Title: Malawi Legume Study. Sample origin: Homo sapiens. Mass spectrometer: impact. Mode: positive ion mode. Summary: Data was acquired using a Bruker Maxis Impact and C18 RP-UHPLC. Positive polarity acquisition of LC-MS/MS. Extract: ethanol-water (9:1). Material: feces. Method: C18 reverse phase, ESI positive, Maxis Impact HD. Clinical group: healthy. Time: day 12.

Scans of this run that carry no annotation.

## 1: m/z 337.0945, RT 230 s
188.9829 999
296.9337 891
305.0782 891
324.1469 891
169.0788 810
291.2755 783
331.2104 756
330.8610 729
219.0688 702
220.9723 702
273.9926 702
289.1334 702
289.9869 702
250.8985 648
312.9228 648
154.9312 621
309.1750 594
210.8779 567

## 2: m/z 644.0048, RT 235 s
421.1129 999
626.1659 999
206.9218 956
374.3188 722
391.9552 722
526.8622 722
591.2755 722
144.0758 701
250.0607 701
425.0212 701
389.9749 680
399.0884 680
485.0587 680
287.1026 659
602.9770 659
446.1529 638
546.4407 638
391.4109 616

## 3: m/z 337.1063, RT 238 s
337.1039 999
187.0288 113
229.1305 83
198.1085 78
286.8974 71
332.2202 71
124.0742 68
271.1052 64
150.0670 61
217.0776 61
169.0975 59
133.1003 57
174.0712 57
335.2167 57
123.0842 54
270.9746 54
290.8815 54
329.1686 54

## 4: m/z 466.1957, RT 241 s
466.1970 999
406.1786 338
286.1289 201
431.3314 195
189.1621 177
213.0991 140
227.1129 116
344.1313 110
427.9995 104
456.6993 104
287.2795 100
158.1037 97
197.0077 97
325.2522 97
341.0945 94
349.2169 94
369.1239 94
399.1365 94

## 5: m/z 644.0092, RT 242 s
385.0607 999
437.8968 800
110.0718 720
285.1359 699
380.6566 659
357.2108 640
465.1962 640
457.0650 619
516.7677 619
506.2579 579
405.3662 560
470.5370 560
270.8011 539
338.9897 539
414.9800 539
471.5495 539
89.0604 520
154.0246 520

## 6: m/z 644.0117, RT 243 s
644.0143 999
431.2490 130
199.1250 122
233.0389 110
524.1235 110
621.5432 104
640.9769 104
155.0977 98
628.2167 96
166.0482 93
227.9595 93
466.7208 93
243.1498 90
436.9637 90
543.1065 87
620.0651 87
340.0367 84
356.1985 84

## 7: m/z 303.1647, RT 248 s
303.1676 999
243.1499 367
199.1324 148
229.1306 135
160.9137 121
264.9436 118
181.0423 111
190.0127 108
201.1098 108
230.1171 108
161.1299 98
244.1317 91
166.0786 87
84.9587 84
241.1274 84
124.0704 81
144.0820 81
164.9884 81

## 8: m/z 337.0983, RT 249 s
337.1029 999
205.0520 100
335.1784 98
213.0957 89
251.0493 85
124.0787 80
191.0343 76
320.1237 73
289.0767 71
331.2274 71
149.0170 69
181.0089 69
192.0936 69
330.9319 67
299.6708 65
321.1307 60
257.1059 58
317.1117 58

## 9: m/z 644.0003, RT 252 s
644.0092 999
565.9323 153
641.0332 136
521.0256 133
349.0892 130
462.2262 118
517.1544 109
133.0834 106
451.0119 106
166.0851 100
577.5039 100
466.0759 97
199.1253 94
616.5492 94
250.8022 91
356.8978 91
482.3018 91
566.5144 91

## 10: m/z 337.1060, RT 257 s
337.1027 999
126.0938 145
284.1118 87
123.0064 84
124.0735 80
330.9237 80
107.0876 77
265.1830 75
277.9110 75
322.6828 72
239.9423 70
94.0655 68
167.0863 65
110.0578 61
221.0103 61
132.0840 59
248.0963 59
195.1339 56

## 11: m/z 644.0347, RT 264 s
134.9221 999
265.2066 883
590.4631 860
191.7705 813
592.1716 790
206.0765 767
536.5334 767
641.3566 767
533.9041 697
576.2406 697
620.9350 697
586.3115 674
594.0763 674
328.9539 651
515.0090 651
268.8903 627
415.2715 627
572.8149 627

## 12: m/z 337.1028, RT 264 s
337.1025 999
281.9953 111
260.0970 94
276.1294 81
307.9564 81
245.9639 79
130.0683 75
107.0155 73
331.2254 71
134.0102 68
172.9556 68
215.1825 68
252.1161 68
116.0681 66
178.0880 64
326.1211 64
174.0551 62
173.0440 60

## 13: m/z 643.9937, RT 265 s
641.0175 999
462.8441 859
446.9038 759
348.9901 699
136.0051 679
373.0214 659
387.2165 639
166.0898 619
410.0628 619
584.0088 619
215.0189 599
247.9380 599
254.1401 599
255.1075 599
450.2158 599
576.9849 599
252.1494 579
550.0159 579

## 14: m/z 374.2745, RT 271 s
355.2607 999
356.2633 342
374.2753 157
245.1534 103
159.1158 99
254.2027 92
239.1794 86
161.1292 69
213.1634 68
247.1693 64
199.1448 59
145.1001 58
337.2488 52
173.1305 51
119.0853 48
227.1801 45
240.1810 42
171.1180 37

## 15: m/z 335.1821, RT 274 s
335.1810 999
333.1962 322
316.1493 238
189.0483 190
303.1628 180
327.1600 174
234.2984 164
242.1462 164
299.0725 159
270.8967 153
150.0638 143
278.9238 143
81.0703 137
151.0820 137
224.1241 137
323.1469 137
205.1226 132
250.9371 132

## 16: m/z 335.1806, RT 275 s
180.0985 999
335.1792 999
303.1668 759
222.0420 666
301.1614 583
316.1336 472
313.2022 379
258.0648 361
101.0063 351
121.0965 351
195.9587 305
277.1021 268
249.1436 250
307.8170 250
304.1664 240
242.0591 231
305.1241 231
330.1150 222

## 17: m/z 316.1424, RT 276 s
180.0985 999
149.0574 439
303.1636 433
255.1626 203
240.0544 160
264.1669 148
222.0447 142
304.1767 130
258.0622 118
193.0961 112
314.1861 106
269.1268 103
117.9985 100
246.1565 100
151.1689 97
214.8710 91
284.0136 91
203.9999 88

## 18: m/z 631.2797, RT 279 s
631.2812 999
365.1361 597
347.1270 524
329.1095 296
508.2098 247
400.1288 225
222.0415 209
240.0486 187
401.1391 185
366.1411 168
205.0355 152
345.1478 138
417.6684 136
492.2303 136
507.2037 122
236.0520 117
556.0485 117
348.1326 109

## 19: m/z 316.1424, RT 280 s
180.1003 999
303.1706 318
149.0586 265
240.0545 251
258.0650 159
222.0425 125
124.0738 111
121.0864 105
303.1003 70
304.1695 69
181.1095 65
204.0321 58
171.9976 57
242.0647 57
134.1007 54
246.1627 49
280.0134 47
196.0618 45

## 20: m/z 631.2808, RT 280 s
631.2812 999
347.1251 838
365.1349 579
506.1954 266
401.1300 147
254.0677 140
509.2104 138
258.0621 131
180.1031 128
400.1282 114
366.1414 103
348.1256 98
437.7163 96
508.2229 93
338.1190 91
629.3442 91
343.1617 89
580.1693 89

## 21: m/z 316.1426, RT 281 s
180.1008 999
303.1692 548
149.0594 510
240.0496 248
222.0428 184
304.1695 182
178.0531 131
150.0653 118
199.1475 94
246.1533 94
124.0737 90
181.1070 90
121.0867 85
237.1461 79
173.0394 77
128.0817 70
214.0790 64
314.1198 64

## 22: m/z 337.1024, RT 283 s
337.1010 999
180.1014 930
316.1443 233
303.1732 178
124.0763 85
329.1271 81
318.9266 78
142.0779 74
303.9432 69
280.7996 62
254.0977 58
99.9708 53
147.0795 53
200.9942 53
240.0483 53
242.0643 53
290.2288 48
317.1392 48

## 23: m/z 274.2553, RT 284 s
106.0907 999
256.2645 615
252.7693 538
88.0790 439
263.1514 428
224.1286 395
257.2628 340
218.8956 329
228.9554 329
228.8916 296
230.2510 296
84.9632 274
152.0421 274
157.0146 274
255.2193 274
235.2398 264
239.2280 264
197.7774 253

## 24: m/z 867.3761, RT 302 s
453.1673 999
437.1999 230
454.1689 172
455.1683 94
822.0374 78
670.9587 71
683.0010 71
183.0254 66
238.1283 64
635.0421 64
702.5171 64
554.6387 61
452.1692 57
453.0675 57
581.0369 57
808.7510 57
740.5726 54
822.4053 52

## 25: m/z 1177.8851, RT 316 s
357.2773 999
785.5937 500
358.2812 264
786.5974 252
375.2889 138
787.6011 80
339.2656 52
376.2915 39
359.2834 33
247.1687 19
215.1789 19
243.2112 19
221.1520 17
788.6017 17
321.2536 17
195.1373 16
767.5731 14
189.1596 11

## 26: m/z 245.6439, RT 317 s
234.1369 999
225.1303 417
237.1469 252
190.0946 233
233.1294 207
119.0853 191
81.0727 178
170.0758 165
186.0833 165
191.1007 149
93.0726 145
223.0988 142
217.0727 139
107.0875 123
83.0839 120
200.1060 113
227.0493 110
214.0935 107

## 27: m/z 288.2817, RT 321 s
270.2788 999
252.2658 213
240.2663 183
271.2767 161
95.0874 88
286.2740 80
90.9795 66
172.9553 66
269.2761 59
230.9465 55
226.2577 53
200.9919 44
122.0153 41
251.2583 41
266.0307 41
181.1631 39
110.0960 38
137.1335 38

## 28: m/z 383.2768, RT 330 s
383.2716 999
243.9352 185
331.2159 151
325.1187 141
148.0775 111
361.0208 108
188.9978 104
311.0646 101
84.0829 98
270.9091 91
313.2260 91
328.0780 91
99.1186 87
247.9307 87
267.9596 81
95.0844 77
109.0993 74
188.9545 74

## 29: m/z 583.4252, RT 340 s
583.4243 999
311.1886 693
329.1982 693
347.2083 382
312.1912 135
293.1774 128
330.2004 106
348.2126 98
331.2025 67
259.1205 34
309.2350 33
349.2117 32
313.1907 30
315.1766 22
294.1790 21
326.7850 21
581.4218 19
381.1465 17

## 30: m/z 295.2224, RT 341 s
295.2219 999
135.1151 114
151.1387 107
83.0875 99
99.0698 87
238.2181 82
276.1293 82
139.1478 80
149.1331 80
86.9928 77
95.0816 77
121.1045 72
279.2389 70
271.8746 65
101.0579 62
157.1055 60
255.9222 60
253.1233 57

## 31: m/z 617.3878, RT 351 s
617.3864 999
540.0057 530
477.9869 270
558.0164 236
274.9332 222
245.9341 210
475.9953 204
331.9492 197
229.9193 186
289.9424 174
269.9359 154
393.9612 153
287.9510 138
246.9170 135
212.9137 129
243.9424 122
457.9809 122
247.9317 119

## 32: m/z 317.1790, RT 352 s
184.0502 999
298.3071 525
271.1521 180
150.0631 115
185.0488 115
86.0153 112
193.0504 112
268.2975 112
95.0818 108
138.0267 105
147.0278 105
157.0293 105
317.1746 105
139.0809 102
154.9412 98
132.0292 95
123.1128 91
187.1113 91

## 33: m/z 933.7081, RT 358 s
355.2142 999
635.4565 973
337.2041 498
636.4599 397
356.2178 203
338.2058 117
637.4619 96
373.2249 95
319.1936 86
261.0992 83
343.2219 83
243.0882 61
374.2279 26
357.2204 21
225.0783 20
320.1970 19
378.2296 18
339.2070 13

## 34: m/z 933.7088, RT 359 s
635.4565 999
355.2144 824
636.4600 430
337.2028 395
356.2176 157
637.4609 85
373.2245 82
319.1936 72
338.2069 68
261.0987 61
343.2198 60
243.0889 36
359.2064 22
357.2179 17
638.4636 17
374.2222 16
225.0785 14
320.1946 13

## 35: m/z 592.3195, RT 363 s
301.1522 999
180.0981 403
302.1553 371
303.1685 288
299.1348 165
592.3156 122
304.1712 98
467.2245 66
273.1571 65
287.1374 63
466.2242 63
214.1422 52
301.0879 47
305.1785 47
124.0774 41
275.2355 41
464.2159 38
181.1035 33

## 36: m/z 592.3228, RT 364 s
301.1515 999
303.1678 366
180.1012 281
299.1373 263
302.1541 167
592.3157 102
466.2350 78
344.1665 65
304.1733 57
286.1204 48
300.1428 47
589.2899 44
343.1644 37
228.1192 36
181.1042 35
227.1163 34
305.1788 34
414.8355 33

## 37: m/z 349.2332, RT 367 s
349.2339 999
109.1022 74
175.9449 46
311.3088 43
84.0811 41
131.8232 41
312.0919 40
191.0597 36
187.0550 33
323.1379 33
347.2701 33
320.1714 31
285.1721 29
346.3740 29
318.7329 24
224.9957 23

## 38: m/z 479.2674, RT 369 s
339.2882 999
462.2950 172
340.2920 120
308.2913 119
419.2506 95
451.2735 79
339.2355 61
155.0083 57
463.2926 54
416.9196 53
433.2626 53
142.0244 51
476.2686 49
309.2990 48
128.0412 47
173.0249 45
433.2295 41
136.9351 40

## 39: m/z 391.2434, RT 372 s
391.2465 999
389.3110 176
330.0324 99
349.0016 97
199.1340 82
86.0996 69
371.7583 69
97.1028 62
123.1194 62
286.1380 62
331.1976 58
149.0252 56
228.9743 56
357.2274 56
167.0530 54
215.0578 54
224.9520 54
263.9760 54

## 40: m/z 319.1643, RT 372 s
319.1665 999
228.9659 145
268.1398 128
91.8580 111
259.1187 111
293.1654 111
216.0894 98
88.0410 94
246.9181 94
163.9990 89
261.1164 89
268.0192 85
254.9471 77
273.0390 72
276.1203 68

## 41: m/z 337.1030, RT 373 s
337.1044 999
292.0745 103
180.1042 100
254.0759 96
319.1398 96
335.2989 90
109.0695 87
160.9793 84
315.7075 75
237.1066 72
305.1453 72
305.8354 72
125.0194 68
322.3140 68
243.0076 65
335.2292 65
249.1088 62
334.9744 62

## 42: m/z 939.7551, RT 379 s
639.4877 999
357.2299 475
339.2192 420
640.4911 407
375.2401 227
345.2356 113
321.2086 101
340.2223 94
641.4937 88
358.2333 87
376.2443 44
322.2113 21
643.4818 15
642.4942 15
359.2357 15
341.2239 13
645.5106 10

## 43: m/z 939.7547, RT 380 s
639.4870 999
357.2296 450
339.2184 434
640.4906 391
375.2406 189
321.2088 96
641.4924 93
358.2333 88
340.2221 82
345.2359 47
376.2447 40
322.2114 19
642.4944 14
643.4830 13
359.2343 12

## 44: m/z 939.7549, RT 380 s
639.4881 999
357.2298 474
339.2192 449
640.4914 421
375.2404 213
321.2085 104
641.4937 97
345.2364 94
358.2330 93
340.2223 82
376.2435 38
322.2117 21
359.2350 19
642.4974 18
643.4842 12
341.2233 12
361.2235 12

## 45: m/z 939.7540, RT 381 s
639.4876 999
357.2297 445
339.2193 401
640.4911 378
375.2400 200
345.2365 141
321.2082 89
641.4924 88
358.2330 81
340.2225 75
376.2445 35
322.2130 16
359.2337 15
643.4840 13
642.4942 13
341.2247 12
645.5059 12
377.2447 12

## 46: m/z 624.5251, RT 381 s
323.2540 999
622.0289 294
324.2567 193
540.0056 28
325.2603 22
477.9881 13
558.0190 10

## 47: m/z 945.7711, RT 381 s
345.2358 999
346.2394 219
645.5024 181
640.4923 114
641.4944 105
646.5074 88
339.2191 71
357.2305 61
358.2332 61
340.2223 58
639.4872 53
643.4853 45
642.4898 29
375.2408 27
347.2412 26
376.2436 25
341.2225 21
644.4839 20

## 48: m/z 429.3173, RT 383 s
429.3166 999
427.3584 288
339.2241 117
426.3592 91
85.0283 88
358.2332 79
357.2475 71
376.2416 71
340.2245 68
252.1563 59
236.1980 55
375.2385 51
426.3068 46
97.1036 44
238.0947 42
387.3372 40
154.9506 37
252.1228 37

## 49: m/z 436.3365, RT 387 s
436.3393 999
323.2478 132
266.2854 98
154.0822 85
284.2083 79
148.0788 64
322.9914 59
145.0936 57
267.2834 57
403.2854 55
128.9632 53
192.8751 53
329.0106 53
416.0123 53
82.0693 51
226.1512 51
367.2239 49
156.0939 47

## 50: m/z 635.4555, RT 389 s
355.2146 999
373.2250 933
635.4573 797
356.2173 258
337.1039 195
374.2287 138
337.2016 134
321.2451 45
338.1055 44
373.1768 42
338.2172 41
375.2305 41
357.2246 40
343.2199 37
219.1276 28
339.2217 27
199.0955 23
217.0748 21

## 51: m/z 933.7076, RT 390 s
635.4555 999
355.2141 458
636.4601 401
373.2243 340
343.2206 326
337.2046 116
637.4632 105
356.2176 98
374.2288 72
641.4728 40
338.2070 26
357.2179 21
638.4630 16
375.2287 15
344.2250 14
639.4442 12
359.2029 10

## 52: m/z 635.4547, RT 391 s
355.2144 999
635.4594 703
373.2245 619
337.1034 197
374.2291 155
356.2214 133
337.2061 80
570.8565 50
321.2411 48
264.2592 42
287.1251 38
337.0618 37
325.0644 34
618.1392 34
356.1801 33
475.2656 32
164.9246 31
355.1267 31

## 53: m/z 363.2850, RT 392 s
363.2864 999
361.2691 61
321.2289 54
327.2738 52
341.2444 52
330.1504 44
251.2085 40
85.1055 35
125.1098 35
304.6869 35
126.0204 34
345.3188 32
95.0807 31
308.1167 31
359.2693 31
137.0978 30
192.1168 30
356.2094 30

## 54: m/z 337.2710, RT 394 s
337.2680 999
229.1309 66
212.9984 64
335.3507 62
335.1932 61
220.8961 57
169.1885 55
294.2084 55
331.2146 54
166.8606 47
319.1443 47
261.2087 45
91.0564 43
201.0784 43
149.0112 42
173.1451 42
255.1310 42
137.1311 40

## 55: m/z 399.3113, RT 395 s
399.3087 999
295.1974 200
98.9767 177
296.9753 139
85.0274 134
340.2146 110
86.0241 105
161.0372 105
380.2807 102
130.0466 93
359.9312 93
144.1008 90
144.9774 90
344.0625 87
316.9773 84
86.0981 81
277.1420 81
367.9894 81

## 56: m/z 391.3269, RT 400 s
391.3286 999
353.2332 35
369.2762 26
304.9099 25
163.1381 23
184.0733 23
171.0806 20
286.9750 20
372.6859 20
389.2993 19
148.9691 18
246.1390 18
248.1503 18
350.2723 18
109.0786 17
254.2645 17
331.2235 17
337.1978 17

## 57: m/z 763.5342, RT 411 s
393.2601 999
184.0725 334
394.2629 250
186.0746 37
760.6378 36
759.6379 32
760.6031 26
393.1720 23
596.9178 19
394.2093 16
761.6690 16
420.2470 15
391.9461 14
761.6122 14
348.6633 13
216.9797 12
125.0185 12
333.2144 12

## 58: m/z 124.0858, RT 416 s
124.0879 999
116.9725 109
84.0578 85
115.9652 82

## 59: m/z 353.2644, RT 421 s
353.2641 999
351.2247 120
184.0723 75
331.2976 73
79.0565 70
351.2549 70
331.2167 45
158.9613 44
289.2024 44
313.1579 40
329.1936 40
117.0733 35
135.1155 35
169.1531 33
322.2297 33
113.9624 31
266.2503 30
247.2386 29

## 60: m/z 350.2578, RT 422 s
350.2554 999
331.2185 221
313.2739 169
131.0008 137
149.0146 117
231.1443 117
239.2297 99
332.2149 79
314.2064 74
233.0414 55
81.0705 51
295.1175 51
224.0473 48
331.8899 48
223.0505 44
315.2036 44
184.0733 42
95.0875 41
